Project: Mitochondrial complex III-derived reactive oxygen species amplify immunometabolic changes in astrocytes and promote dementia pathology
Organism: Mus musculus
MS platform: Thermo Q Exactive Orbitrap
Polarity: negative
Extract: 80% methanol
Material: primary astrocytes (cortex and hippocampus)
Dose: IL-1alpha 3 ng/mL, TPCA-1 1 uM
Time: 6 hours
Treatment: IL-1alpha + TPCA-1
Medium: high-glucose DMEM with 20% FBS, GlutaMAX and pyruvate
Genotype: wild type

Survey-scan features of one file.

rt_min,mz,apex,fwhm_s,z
8.12,342.966,4.7e4,27,-
8.12,104.043,3.6e4,12,-
8.12,92.025,2.6e4,54,-
8.14,260.963,6.5e4,64,-
8.14,141.011,4.1e4,68,-
8.14,122.033,4.0e4,80,-
8.14,463.008,3.0e4,61,-
8.16,318.993,3.2e4,54,-
8.16,141.067,3.1e4,26,-
8.18,101.024,4.0e5,7,-
8.18,176.981,2.2e5,118,-
8.18,156.912,2.0e5,12,-
8.18,564.101,8.2e4,15,-
8.18,305.023,7.1e4,89,-
8.18,367.028,5.1e4,65,-
8.18,132.868,3.5e4,9,-
8.20,288.094,6.5e4,12,-
8.20,116.065,5.7e4,10,-
8.20,174.077,5.6e4,11,-
8.20,204.087,4.9e4,12,-
8.22,116.067,1.4e5,7,-
8.22,174.030,1.1e5,14,-
8.22,255.132,8.4e4,12,-
8.22,116.104,4.2e4,7,-
8.22,208.934,2.7e4,15,-
8.24,482.097,1.2e5,19,1
8.24,178.972,9.1e4,125,-
8.24,176.027,3.5e4,10,-
8.24,621.159,3.4e4,10,-
8.24,356.060,3.2e4,16,-
8.24,100.985,2.6e4,6,-
8.24,818.588,2.5e4,16,-
8.24,260.975,2.5e4,34,-
8.26,340.086,3.2e5,16,1
8.26,116.067,2.4e5,9,-
8.26,116.075,2.0e5,14,1
8.26,400.094,1.8e5,16,1
8.26,212.060,2.8e4,14,-
8.26,436.061,2.8e4,10,-
8.28,89.022,2.1e5,12,-
8.28,422.089,1.1e5,15,1
8.28,234.039,5.5e4,15,-
8.28,121.944,5.2e4,19,-
8.28,504.092,5.2e4,16,-
8.28,156.064,4.8e4,12,-
8.28,539.155,4.5e4,9,-
8.28,134.028,4.0e4,11,-
8.28,457.152,3.7e4,11,-
8.28,316.041,3.2e4,14,-
8.28,175.061,3.0e4,9,-
8.28,236.036,2.8e4,11,-
8.28,241.217,2.7e4,16,-
8.28,397.143,2.6e4,9,-
8.30,201.049,1.4e5,17,-
8.30,119.947,1.4e5,31,-
8.30,315.141,7.9e4,12,-
8.30,133.052,4.7e4,24,-
8.30,280.077,2.6e4,14,-
8.30,180.030,2.6e4,17,-
8.30,214.048,2.6e4,14,-
8.33,402.091,5.3e4,16,-
8.33,162.077,4.7e4,11,-
8.33,199.078,4.0e4,15,-
8.33,313.125,3.8e4,10,-
8.33,196.072,3.5e4,16,-
8.33,110.036,2.7e4,59,-
8.35,168.078,1.2e5,16,-
8.35,338.070,1.1e5,14,-
8.35,217.083,1.0e5,15,-
8.35,196.059,6.9e4,11,-
8.35,420.073,5.3e4,12,-
8.35,236.060,4.6e4,15,-
8.35,130.014,3.1e4,105,-
8.35,502.076,3.1e4,11,-
8.35,116.080,3.0e4,17,-
8.35,136.048,2.6e4,11,-
8.37,122.025,3.8e5,29,-
8.37,152.002,3.4e4,16,-
8.39,256.067,3.5e5,14,1
8.39,128.029,3.6e4,14,-
8.39,101.035,2.6e4,86,-
8.41,203.029,1.8e5,150,-
8.41,187.038,6.2e4,18,-
8.41,398.079,4.9e4,12,-
8.41,480.082,4.1e4,14,1
8.41,101.981,2.6e4,34,-
8.43,267.096,2.7e4,9,-
8.45,149.061,2.6e4,101,-
8.47,214.057,2.6e4,11,-
8.49,352.050,1.4e5,15,1
8.49,211.082,1.2e5,18,-
8.49,279.060,9.6e4,11,-
8.49,150.017,9.5e4,16,-
8.49,205.997,5.8e4,21,-
8.49,205.000,4.2e4,24,-
8.49,121.041,3.7e4,38,-
8.49,280.103,3.3e4,10,-
8.49,339.070,2.8e4,19,-
8.49,129.032,2.8e4,16,-
8.51,213.013,3.9e5,14,1
8.51,270.047,3.6e5,15,1
8.51,185.994,6.6e4,18,-
8.51,292.029,6.4e4,15,-
8.51,211.042,3.3e4,15,-
8.51,148.970,2.6e4,20,-
8.53,204.000,3.6e5,25,-
8.53,346.011,7.4e4,15,1
8.53,368.006,5.8e4,33,-
8.53,273.021,5.7e4,13,-
8.53,412.058,5.3e4,14,1
8.53,292.041,5.2e4,15,-
8.53,434.052,4.6e4,15,-
8.53,210.025,4.4e4,15,-
8.53,355.024,3.6e4,14,-
8.53,293.038,3.5e4,15,-
8.53,177.982,3.2e4,61,-
8.53,247.994,3.1e4,13,-
8.53,232.021,3.0e4,21,-
8.53,428.014,2.9e4,16,-
8.53,293.073,2.9e4,11,-
8.53,567.051,2.7e4,13,-
8.55,143.991,2.3e5,29,-
8.55,236.003,1.5e5,14,-
8.55,286.003,1.4e5,26,-
8.55,379.003,7.9e4,24,-
8.55,128.031,6.5e4,18,-
8.55,485.048,5.8e4,18,-
8.55,591.012,3.8e4,20,1
8.55,486.050,3.7e4,14,-
8.55,206.974,3.2e4,21,-
8.55,494.061,2.5e4,10,-
8.58,210.038,3.6e5,19,-
8.58,214.022,2.9e5,16,1
8.58,236.992,2.7e5,49,-
8.58,201.016,7.2e4,55,-
8.58,201.018,6.8e4,31,-
8.58,128.031,5.4e4,13,-
8.58,517.725,5.4e4,16,2
8.58,380.004,3.9e4,29,-
8.58,141.011,3.3e4,87,-
8.58,226.012,2.9e4,14,-
8.60,284.030,1.7e5,112,-
8.60,152.023,4.5e4,21,-
8.60,238.989,4.3e4,51,-
8.60,141.012,2.7e4,70,-
8.62,155.010,1.3e5,14,-
8.62,238.981,8.1e4,91,-
8.62,237.992,4.4e4,44,-
8.64,487.046,3.0e4,21,-
8.66,427.036,6.0e4,26,-
8.66,299.002,6.0e4,96,-
8.66,310.096,3.3e4,16,-
8.66,329.021,2.7e4,13,-
8.68,507.042,8.8e4,20,1
8.68,138.031,6.0e4,199,-
8.68,235.953,4.0e4,40,-
8.68,233.029,3.1e4,15,-
8.68,131.010,2.6e4,9,-
8.70,127.001,2.0e5,20,-
8.70,269.013,5.8e4,16,-
8.70,178.960,3.4e4,104,-
8.70,114.936,3.1e4,28,-
8.72,258.182,3.7e4,10,-
8.72,262.036,2.7e4,19,-
8.77,92.975,2.3e5,263,-
8.77,156.912,1.9e5,10,-
8.77,158.910,9.8e4,20,-
8.77,283.078,5.5e4,15,-
8.77,112.922,4.7e4,9,-
8.77,165.019,2.9e4,39,-
8.79,187.072,3.3e5,15,1
8.79,180.034,2.4e5,16,1
8.79,256.059,4.6e4,12,-
8.79,117.929,2.8e4,19,-
8.81,343.049,9.1e4,23,-
8.81,253.018,2.7e4,29,-
8.83,122.025,3.7e5,19,-
8.83,131.035,3.1e5,11,-
8.83,220.119,2.6e5,14,1
8.83,146.082,1.4e5,14,-
8.83,140.072,3.1e4,72,-
8.83,361.007,2.6e4,7,-
8.83,170.997,2.5e4,14,-
8.85,278.124,3.5e4,11,-
8.87,308.098,1.9e5,15,1
8.87,201.035,6.0e4,40,-
8.87,201.113,3.8e4,27,-
8.87,341.171,3.6e4,11,-
8.87,141.023,3.3e4,94,-
8.87,321.079,3.1e4,21,-
8.87,463.093,2.5e4,13,-
8.89,281.107,3.5e5,7,1
8.89,263.097,2.0e5,16,-
8.89,360.097,1.7e5,9,-
8.89,114.028,9.7e4,18,-
8.89,322.069,7.2e4,22,-
8.89,485.199,6.4e4,11,-
8.89,319.143,6.4e4,11,-
8.89,346.161,6.1e4,11,-
8.89,171.027,6.0e4,25,-
